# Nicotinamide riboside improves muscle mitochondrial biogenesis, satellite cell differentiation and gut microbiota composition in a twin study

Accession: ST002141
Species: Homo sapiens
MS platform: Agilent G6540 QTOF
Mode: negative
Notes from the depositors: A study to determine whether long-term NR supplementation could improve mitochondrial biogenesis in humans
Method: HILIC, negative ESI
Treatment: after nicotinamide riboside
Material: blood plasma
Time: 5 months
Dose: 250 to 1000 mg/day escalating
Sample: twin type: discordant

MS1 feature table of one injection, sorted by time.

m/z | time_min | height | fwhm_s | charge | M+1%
316.994 | 1.61 | 9.4e2 | 4 | - | -
302.994 | 1.61 | 9.1e2 | 13 | - | -
605.001 | 1.62 | 1.1e3 | 33 | - | -
500.280 | 1.62 | 9.6e2 | 2 | - | -
588.994 | 1.62 | 9.6e2 | 7 | - | -
497.000 | 1.62 | 9.6e2 | 26 | - | -
784.999 | 1.62 | 8.8e2 | 7 | - | -
372.995 | 1.62 | 8.7e2 | 5 | - | -
291.004 | 1.62 | 8.5e2 | 7 | - | -
677.004 | 1.63 | 1.1e3 | 8 | - | -
416.996 | 1.63 | 1.1e3 | 16 | - | -
340.996 | 1.63 | 1.1e3 | 7 | - | -
801.003 | 1.63 | 8.9e2 | 24 | - | -
694.997 | 1.63 | 8.7e2 | 6 | - | -
522.991 | 1.64 | 1.2e3 | 5 | - | -
448.997 | 1.64 | 1.1e3 | 13 | - | -
476.994 | 1.64 | 1.1e3 | 37 | - | -
673.001 | 1.64 | 1.0e3 | 4 | - | -
751.007 | 1.64 | 8.9e2 | 35 | - | -
630.999 | 1.64 | 8.9e2 | 12 | - | -
666.999 | 1.64 | 8.4e2 | 36 | - | -
505.000 | 1.65 | 1.1e3 | 30 | - | -
518.998 | 1.65 | 9.6e2 | 8 | - | -
460.993 | 1.65 | 9.6e2 | 18 | - | -
512.996 | 1.65 | 9.3e2 | 6 | - | -
483.000 | 1.65 | 8.9e2 | 6 | - | -
622.999 | 1.66 | 1.2e3 | 23 | - | -
580.998 | 1.66 | 9.2e2 | 20 | - | -
538.987 | 1.66 | 9.1e2 | 6 | - | -
975.009 | 1.66 | 8.7e2 | 13 | - | -
737.002 | 1.66 | 8.4e2 | 47 | - | -
583.004 | 1.67 | 8.6e2 | 7 | - | -
567.001 | 1.68 | 9.8e2 | 12 | - | -
352.991 | 1.68 | 9.1e2 | 13 | - | -
717.002 | 1.68 | 8.9e2 | 23 | - | -
364.999 | 1.68 | 8.0e2 | 3 | - | -
418.996 | 1.69 | 1.2e3 | 10 | - | -
500.997 | 1.69 | 1.0e3 | 10 | - | -
466.996 | 1.69 | 9.7e2 | 21 | - | -
628.998 | 1.69 | 9.5e2 | 29 | - | -
574.993 | 1.69 | 9.5e2 | 10 | - | -
747.006 | 1.69 | 9.3e2 | 17 | - | -
620.999 | 1.69 | 9.2e2 | 7 | - | -
819.005 | 1.69 | 8.9e2 | 27 | - | -
304.991 | 1.69 | 8.2e2 | 3 | - | -
426.989 | 1.70 | 1.0e3 | 9 | - | -
482.994 | 1.70 | 9.9e2 | 4 | - | -
444.991 | 1.70 | 9.4e2 | 34 | - | -
498.999 | 1.70 | 9.0e2 | 4 | - | -
644.997 | 1.70 | 8.5e2 | 13 | - | -
719.002 | 1.71 | 1.1e3 | 64 | - | -
629.009 | 1.71 | 1.0e3 | 10 | - | -
92.007 | 1.71 | 9.3e2 | 5 | - | -
367.000 | 1.72 | 1.1e3 | 6 | - | -
547.004 | 1.72 | 9.7e2 | 8 | - | -
192.990 | 1.72 | 9.1e2 | 10 | - | -
761.003 | 1.72 | 8.8e2 | 18 | - | -
722.991 | 1.72 | 8.1e2 | 17 | - | -
470.997 | 1.73 | 1.2e3 | 21 | - | -
516.997 | 1.73 | 1.1e3 | 37 | - | -
404.993 | 1.73 | 1.1e3 | 16 | - | -
480.999 | 1.73 | 8.9e2 | 18 | - | -
113.989 | 1.73 | 8.6e2 | 34 | - | -
486.999 | 1.74 | 1.2e3 | 40 | - | -
683.000 | 1.74 | 1.1e3 | 21 | - | -
332.997 | 1.75 | 1.1e3 | 20 | - | -
458.991 | 1.75 | 9.5e2 | 7 | - | -
388.993 | 1.75 | 9.3e2 | 20 | - | -
733.006 | 1.75 | 8.4e2 | 6 | - | -
550.998 | 1.75 | 8.1e2 | 14 | - | -
370.996 | 1.76 | 1.0e3 | 23 | - | -
522.994 | 1.76 | 9.9e2 | 7 | - | -
513.000 | 1.76 | 9.4e2 | 12 | - | -
488.998 | 1.76 | 9.2e2 | 12 | - | -
633.004 | 1.76 | 9.1e2 | 17 | - | -
362.993 | 1.76 | 9.1e2 | 34 | - | -
713.003 | 1.76 | 8.1e2 | 12 | - | -
418.991 | 1.77 | 8.9e2 | 12 | - | -
352.996 | 1.77 | 8.0e2 | 9 | - | -
342.988 | 1.78 | 1.1e3 | 23 | - | -
444.996 | 1.78 | 1.0e3 | 6 | - | -
606.996 | 1.78 | 1.0e3 | 14 | - | -
306.997 | 1.78 | 9.4e2 | 9 | - | -
521.001 | 1.78 | 8.9e2 | 8 | - | -
705.014 | 1.78 | 8.4e2 | 9 | - | -
767.005 | 1.78 | 8.4e2 | 34 | - | -
617.003 | 1.78 | 8.1e2 | 4 | - | -
321.001 | 1.78 | 8.0e2 | 4 | - | -
356.995 | 1.79 | 1.2e3 | 83 | - | -
403.003 | 1.79 | 1.1e3 | 7 | - | -
514.998 | 1.79 | 1.0e3 | 35 | - | -
588.993 | 1.79 | 9.4e2 | 4 | - | -
304.996 | 1.79 | 9.2e2 | 6 | - | -
607.004 | 1.79 | 9.2e2 | 10 | - | -
623.000 | 1.79 | 8.8e2 | 10 | - | -
698.999 | 1.80 | 1.0e3 | 59 | - | -
386.995 | 1.80 | 1.0e3 | 20 | - | -
400.998 | 1.80 | 9.6e2 | 7 | - | -
304.991 | 1.80 | 9.3e2 | 9 | - | -
532.997 | 1.80 | 8.7e2 | 10 | - | -
714.999 | 1.80 | 8.3e2 | 12 | - | -
596.997 | 1.81 | 1.0e3 | 14 | - | -
316.989 | 1.81 | 9.9e2 | 12 | - | -
386.990 | 1.81 | 9.4e2 | 6 | - | -
448.991 | 1.81 | 9.4e2 | 4 | - | -
366.996 | 1.81 | 8.3e2 | 5 | - | -
655.001 | 1.82 | 1.2e3 | 15 | - | -
392.993 | 1.82 | 1.1e3 | 9 | - | -
558.991 | 1.82 | 8.7e2 | 18 | - | -
526.292 | 1.82 | 8.6e2 | 6 | - | -
741.007 | 1.82 | 8.6e2 | 6 | - | -
410.995 | 1.82 | 8.5e2 | 29 | - | -
708.994 | 1.82 | 8.4e2 | 8 | - | -
474.991 | 1.82 | 8.4e2 | 8 | - | -
423.004 | 1.83 | 9.0e2 | 7 | - | -
259.001 | 1.83 | 8.8e2 | 12 | - | -
694.998 | 1.83 | 8.6e2 | 17 | - | -
634.997 | 1.84 | 9.0e2 | 13 | - | -
458.993 | 1.85 | 1.2e3 | 29 | - | -
492.996 | 1.85 | 9.7e2 | 35 | - | -
598.998 | 1.85 | 9.7e2 | 6 | - | -
594.994 | 1.85 | 9.5e2 | 6 | - | -
344.986 | 1.85 | 9.2e2 | 6 | - | -
715.006 | 1.85 | 8.5e2 | 24 | - | -
702.997 | 1.85 | 8.3e2 | 8 | - | -
340.999 | 1.86 | 1.3e3 | 20 | - | -
252.991 | 1.86 | 1.2e3 | 8 | - | -
510.998 | 1.86 | 1.0e3 | 21 | - | -
536.998 | 1.86 | 1.0e3 | 21 | - | -
582.995 | 1.86 | 9.6e2 | 16 | - | -
372.997 | 1.86 | 9.3e2 | 10 | - | -
364.992 | 1.86 | 9.3e2 | 6 | - | -
669.007 | 1.86 | 8.9e2 | 17 | - | -
416.999 | 1.86 | 8.9e2 | 3 | - | -
552.993 | 1.86 | 8.9e2 | 20 | - | -
803.003 | 1.86 | 8.7e2 | 19 | - | -
250.992 | 1.86 | 8.5e2 | 17 | - | -
661.006 | 1.86 | 8.5e2 | 17 | - | -
819.003 | 1.86 | 8.3e2 | 12 | - | -
749.001 | 1.86 | 8.1e2 | 20 | - | -
406.997 | 1.87 | 9.3e2 | 13 | - | -
632.997 | 1.87 | 9.2e2 | 42 | - | -
463.000 | 1.87 | 8.9e2 | 7 | - | -
691.001 | 1.87 | 8.8e2 | 32 | - | -
420.996 | 1.88 | 1.1e3 | 24 | - | -
428.997 | 1.88 | 1.1e3 | 18 | - | -
482.995 | 1.88 | 1.0e3 | 18 | - | -
786.991 | 1.88 | 8.7e2 | 7 | - | -
394.994 | 1.88 | 8.7e2 | 7 | - | -
412.995 | 1.88 | 8.5e2 | 21 | - | -
302.991 | 1.88 | 8.1e2 | 12 | - | -
368.996 | 1.89 | 1.2e3 | 5 | - | -
400.992 | 1.89 | 1.0e3 | 20 | - | -
603.005 | 1.89 | 9.4e2 | 6 | - | -
699.007 | 1.89 | 9.0e2 | 8 | - | -
586.999 | 1.89 | 8.9e2 | 25 | - | -
354.988 | 1.89 | 8.5e2 | 15 | - | -
320.996 | 1.89 | 8.4e2 | 13 | - | -
859.004 | 1.89 | 8.2e2 | 20 | - | -
581.001 | 1.90 | 1.1e3 | 15 | - | -
402.993 | 1.90 | 9.8e2 | 12 | - | -
725.003 | 1.90 | 9.5e2 | 19 | - | -
119.036 | 1.90 | 8.8e2 | 23 | - | -
657.003 | 1.90 | 8.5e2 | 12 | - | -
613.003 | 1.90 | 8.5e2 | 12 | - | -
771.003 | 1.90 | 8.2e2 | 6 | - | -
717.007 | 1.90 | 8.1e2 | 11 | - | -
498.262 | 1.91 | 1.1e3 | 4 | - | -
620.996 | 1.91 | 1.0e3 | 25 | - | -
508.995 | 1.91 | 1.0e3 | 29 | - | -
414.998 | 1.91 | 9.9e2 | 36 | - | -
592.996 | 1.91 | 9.8e2 | 15 | - | -
568.998 | 1.91 | 9.6e2 | 17 | - | -
645.001 | 1.91 | 9.5e2 | 15 | - | -
682.999 | 1.91 | 8.5e2 | 10 | - | -
591.004 | 1.91 | 8.4e2 | 15 | - | -
424.993 | 1.92 | 1.1e3 | 15 | - | -
631.000 | 1.92 | 1.0e3 | 34 | - | -
518.996 | 1.92 | 1.0e3 | 39 | - | -
611.001 | 1.92 | 8.7e2 | 14 | - | -
360.996 | 1.92 | 8.7e2 | 10 | - | -
875.007 | 1.92 | 8.1e2 | 6 | - | -
312.992 | 1.93 | 1.1e3 | 15 | - | -
640.991 | 1.93 | 1.0e3 | 3 | - | -
556.996 | 1.93 | 9.7e2 | 43 | - | -
502.998 | 1.94 | 1.1e3 | 29 | - | -
384.995 | 1.94 | 9.5e2 | 15 | - | -
512.996 | 1.94 | 9.5e2 | 10 | - | -
480.994 | 1.94 | 9.0e2 | 17 | - | -
378.999 | 1.94 | 8.7e2 | 38 | - | -
454.998 | 1.95 | 1.1e3 | 19 | - | -
322.995 | 1.95 | 1.1e3 | 18 | - | -
590.996 | 1.95 | 1.0e3 | 35 | - | -
476.990 | 1.95 | 9.5e2 | 7 | - | -
226.992 | 1.95 | 9.4e2 | 6 | - | -
664.998 | 1.95 | 9.2e2 | 12 | - | -
595.001 | 1.95 | 9.1e2 | 8 | - | -
405.000 | 1.95 | 8.8e2 | 12 | - | -
793.006 | 1.95 | 8.0e2 | 21 | - | -
338.998 | 1.96 | 1.0e3 | 2 | - | -
